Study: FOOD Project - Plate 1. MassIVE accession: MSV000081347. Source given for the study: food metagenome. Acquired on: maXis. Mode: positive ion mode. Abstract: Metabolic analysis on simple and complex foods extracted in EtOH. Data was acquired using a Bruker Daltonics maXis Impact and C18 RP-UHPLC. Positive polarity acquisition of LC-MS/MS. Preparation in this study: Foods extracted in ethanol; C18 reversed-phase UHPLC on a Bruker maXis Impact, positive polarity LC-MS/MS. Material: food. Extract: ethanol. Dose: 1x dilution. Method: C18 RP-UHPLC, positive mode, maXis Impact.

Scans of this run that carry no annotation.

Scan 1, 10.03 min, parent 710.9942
85.098	57
89.058	34
117.088	57
133.083	86
141.159	100
177.107	53
199.199	42
272.189	37
317.185	36
573.470	81

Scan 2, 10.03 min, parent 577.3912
195.094	12
277.208	4
299.177	4
306.269	6
321.159	9
383.305	9
384.309	4
467.358	7
489.339	9
577.392	100

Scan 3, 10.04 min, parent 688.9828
117.089	8
133.080	11
141.160	13
177.107	9
184.068	100
547.455	12
679.440	7
685.444	20
686.448	14
687.459	30

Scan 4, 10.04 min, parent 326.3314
102.087	5
256.254	4
270.272	6
308.325	14
326.331	100

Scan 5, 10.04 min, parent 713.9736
85.098	6
117.087	5
141.160	8
250.178	4
272.189	4
573.471	21
574.472	9
577.502	35
578.510	5
713.974	100

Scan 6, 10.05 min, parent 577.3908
95.083	6
109.097	7
195.094	12
299.178	5
321.156	7
383.305	12
467.360	10
489.339	11
574.474	6
577.390	100

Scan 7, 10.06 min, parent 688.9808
85.098	11
89.058	9
133.082	22
141.159	20
177.108	12
184.067	100
294.204	12
547.451	14
679.444	10
687.460	32

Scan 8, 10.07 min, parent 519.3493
184.068	26
243.156	9
264.263	8
325.227	7
381.287	6
409.321	22
431.302	9
516.430	10
517.437	8
519.350	100

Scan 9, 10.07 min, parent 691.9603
85.099	4
141.160	7
184.068	33
294.199	3
447.242	3
679.439	3
688.439	6
688.769	4
689.476	10
691.961	100

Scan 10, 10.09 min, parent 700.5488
184.068	26
252.261	10
264.261	100
265.264	20
282.271	16
502.484	6
520.494	17
521.495	5
682.544	9
683.541	4

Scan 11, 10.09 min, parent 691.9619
85.097	4
133.081	4
141.159	5
184.068	30
294.201	4
447.241	4
688.439	6
688.771	5
689.474	10
691.961	100

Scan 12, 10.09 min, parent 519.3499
104.104	8
135.115	9
184.068	36
264.262	16
297.198	12
327.245	9
409.318	17
431.304	10
517.442	9
519.348	100

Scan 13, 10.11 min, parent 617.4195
299.214	10
319.215	20
327.243	9
335.250	12
337.264	14
373.272	11
529.368	9
597.470	12
615.479	58
617.420	100

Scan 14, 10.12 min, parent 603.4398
285.235	6
293.201	8
299.213	8
319.214	26
327.241	7
375.238	10
495.390	8
600.457	7
601.458	10
603.439	100

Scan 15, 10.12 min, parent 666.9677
85.098	100
89.057	87
117.086	92
133.082	83
141.160	100
177.108	88
228.165	58
272.186	88
403.220	63
461.260	70

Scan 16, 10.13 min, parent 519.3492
184.066	17
215.121	26
237.105	9
409.319	30
410.327	11
431.299	15
516.437	4
517.356	5
517.459	4
519.349	100

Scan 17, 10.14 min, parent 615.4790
95.083	30
291.184	33
299.211	53
319.215	72
327.244	61
337.266	29
373.269	58
507.390	35
529.371	60
615.475	100

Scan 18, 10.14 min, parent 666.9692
85.099	33
89.057	40
117.087	37
133.082	100
141.159	86
177.108	52
250.176	36
272.189	62
403.217	34
461.258	41

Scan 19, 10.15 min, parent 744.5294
184.068	38
262.244	25
263.230	6
306.269	7
544.489	7
603.516	100
604.518	46
605.520	9
742.493	79
742.993	67

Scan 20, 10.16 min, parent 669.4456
85.099	3
117.086	2
133.083	3
141.161	3
272.189	2
313.170	4
461.257	2
579.388	3
667.438	19
669.447	100

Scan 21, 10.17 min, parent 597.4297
115.083	3
195.093	2
285.233	6
317.200	42
318.204	12
327.242	2
594.420	4
595.378	12
595.713	9
597.429	100

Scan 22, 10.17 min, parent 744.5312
184.068	29
262.244	17
306.270	6
544.494	4
603.515	82
604.518	34
605.523	6
741.503	4
742.490	100
742.993	85

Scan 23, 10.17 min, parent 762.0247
85.099	4
117.087	4
133.081	4
141.160	10
177.107	5
184.068	100
185.072	8
250.176	4
623.488	4
759.551	5

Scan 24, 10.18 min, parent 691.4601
117.086	4
141.160	4
184.068	23
199.090	3
688.100	13
688.437	21
688.767	16
689.102	7
689.474	20
691.460	100

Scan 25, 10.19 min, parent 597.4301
115.083	3
285.234	3
313.265	3
317.161	4
317.199	42
318.204	8
594.427	2
595.380	15
595.715	16
597.430	100

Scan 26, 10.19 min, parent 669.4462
85.098	2
117.088	2
141.160	4
285.140	2
331.199	2
403.219	2
461.261	2
579.385	3
667.437	22
669.446	100

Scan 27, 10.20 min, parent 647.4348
133.082	3
141.159	4
245.151	8
319.214	3
557.400	4
644.074	8
644.430	16
644.748	7
645.449	37
647.435	100

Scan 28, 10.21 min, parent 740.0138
117.089	13
133.082	14
141.160	24
184.068	54
306.270	13
599.485	100
600.490	49
603.516	70
737.133	18
737.471	23

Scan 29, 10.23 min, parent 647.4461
85.101	3
133.084	2
141.162	3
319.219	2
445.279	2
644.086	8
644.441	19
644.755	6
645.460	23
647.444	100

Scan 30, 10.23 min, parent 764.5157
85.099	3
117.089	4
141.163	5
164.007	5
184.070	15
199.204	3
623.487	3
627.530	7
762.495	4
764.517	100

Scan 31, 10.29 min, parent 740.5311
95.086	9
184.074	78
263.238	8
306.281	10
307.279	6
337.276	9
599.503	100
600.506	42
601.511	14
603.538	35

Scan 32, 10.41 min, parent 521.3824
184.074	32
270.316	15
321.208	12
327.254	21
411.350	26
518.566	14
521.378	100

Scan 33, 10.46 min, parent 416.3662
122.072	3
123.080	2
150.068	23
151.076	100
152.081	17
164.083	3
177.090	4
191.107	20
192.110	2
416.366	31

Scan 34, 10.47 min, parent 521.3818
184.075	14
243.159	23
262.253	20
270.314	10
411.343	10
521.381	100

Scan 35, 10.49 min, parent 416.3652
122.073	2
123.080	4
150.068	19
151.076	100
152.082	14
177.090	2
191.107	17
192.112	3
416.366	15

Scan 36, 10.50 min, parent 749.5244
117.091	4
141.164	10
177.109	3
184.073	9
199.091	3
323.234	3
447.258	3
505.295	3
563.341	3
749.525	100

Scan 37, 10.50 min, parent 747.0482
85.101	26
117.090	22
133.087	17
141.162	29
177.115	14
184.072	22
257.247	20
331.206	13
603.536	100
604.536	42

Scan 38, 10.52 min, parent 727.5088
85.101	7
117.092	3
141.164	10
184.074	80
250.186	5
359.207	3
403.233	4
666.480	4
725.545	3
727.508	100

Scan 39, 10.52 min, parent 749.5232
85.103	3
117.092	4
141.166	4
184.074	4
257.247	2
563.333	2
749.522	100

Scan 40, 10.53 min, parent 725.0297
85.102	11
117.092	11
133.087	18
141.161	41
184.074	100
191.130	13
301.220	10
403.232	14
461.271	20
666.490	12

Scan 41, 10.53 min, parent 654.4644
199.095	3
373.230	4
431.267	4
654.464	100

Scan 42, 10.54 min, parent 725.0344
85.102	29
117.090	13
133.088	15
141.164	36
184.073	100
199.207	12
257.195	15
461.273	17
519.318	13
666.487	15

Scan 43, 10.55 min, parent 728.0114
85.100	3
125.000	3
141.165	4
184.073	100
185.077	3
199.208	3
542.510	3
666.488	3
728.014	57

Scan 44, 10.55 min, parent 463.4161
242.280	14
419.390	55
463.412	100

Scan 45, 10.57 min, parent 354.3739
112.112	3
184.074	16
264.267	9
265.276	5
284.295	5
298.312	7
336.366	8
337.365	3
354.374	100

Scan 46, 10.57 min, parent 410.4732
158.188	2
242.286	3
408.420	13
410.473	100

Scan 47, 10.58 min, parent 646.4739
237.140	9
264.269	10
291.193	41
355.284	19
383.313	9
417.260	15
419.279	9
557.417	29
559.428	10
646.473	100

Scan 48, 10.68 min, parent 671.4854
317.209	16
318.212	3
319.227	3
355.284	9
443.277	9
583.429	8
668.123	5
668.455	10
668.785	7
671.488	100

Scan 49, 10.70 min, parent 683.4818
85.102	5
133.086	4
184.073	4
257.253	3
373.215	4
679.453	3
680.546	5
681.461	4
681.546	5
683.482	100

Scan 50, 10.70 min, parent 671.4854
273.190	25
289.178	17
317.209	8
415.243	8
629.375	8
668.122	29
668.452	25
668.785	23
669.114	9
671.489	100

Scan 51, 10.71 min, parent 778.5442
85.103	9
141.165	5
146.981	22
184.073	22
595.466	9
599.502	7
719.477	5
720.470	7
723.495	7
778.545	100

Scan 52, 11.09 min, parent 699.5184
184.073	73
291.193	6
317.207	11
319.220	5
383.319	7
417.261	5
443.269	5
699.517	100

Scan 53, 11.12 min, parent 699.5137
184.073	52
289.173	4
317.207	19
383.317	6
384.316	5
406.303	4
443.276	8
611.465	5
613.473	5
699.516	100

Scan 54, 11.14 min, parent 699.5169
184.074	67
317.208	23
318.213	6
383.314	12
443.267	5
445.296	6
611.462	15
699.517	100

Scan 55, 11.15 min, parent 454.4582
395.388	100
396.393	34
452.518	16
454.460	26

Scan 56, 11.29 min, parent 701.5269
184.073	87
185.076	6
293.209	6
419.277	9
613.473	5
699.514	6
701.535	100

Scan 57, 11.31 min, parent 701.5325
184.073	61
293.206	12
319.216	5
419.279	10
613.480	9
614.475	7
699.511	4
701.533	100

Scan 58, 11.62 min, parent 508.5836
506.554	5
508.584	100

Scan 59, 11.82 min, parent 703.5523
184.074	78
293.205	6
321.243	13
385.320	3
411.345	3
447.307	8
615.503	9
703.548	100

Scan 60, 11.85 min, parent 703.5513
184.074	80
321.245	15
322.239	6
383.315	9
409.342	4
447.308	12
448.307	4
615.492	6
616.499	5
703.550	100

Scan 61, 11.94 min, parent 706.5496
184.074	100
185.077	5
321.242	3
703.549	12
704.548	11
706.550	7

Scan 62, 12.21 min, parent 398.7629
86.097	11
125.000	13
163.015	17
184.074	22
319.195	21
331.216	17
337.206	100
338.208	19
339.221	11
355.215	18

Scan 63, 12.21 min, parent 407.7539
86.097	40
125.001	66
163.016	96
181.026	30
184.073	61
189.005	24
333.152	39
334.171	46
335.167	100
336.173	26

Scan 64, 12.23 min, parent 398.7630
86.097	12
125.000	14
163.016	18
184.074	15
319.195	17
331.216	16
337.205	100
338.208	19
339.220	13
355.215	14

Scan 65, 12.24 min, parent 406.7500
86.097	34
125.000	41
163.015	56
181.026	18
184.074	42
333.151	38
335.166	100
336.171	25
351.161	26
353.178	24

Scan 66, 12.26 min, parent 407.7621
86.096	55
125.000	57
163.016	92
184.074	44
333.152	48
335.167	100
337.203	37
343.195	41
353.177	37
355.194	32
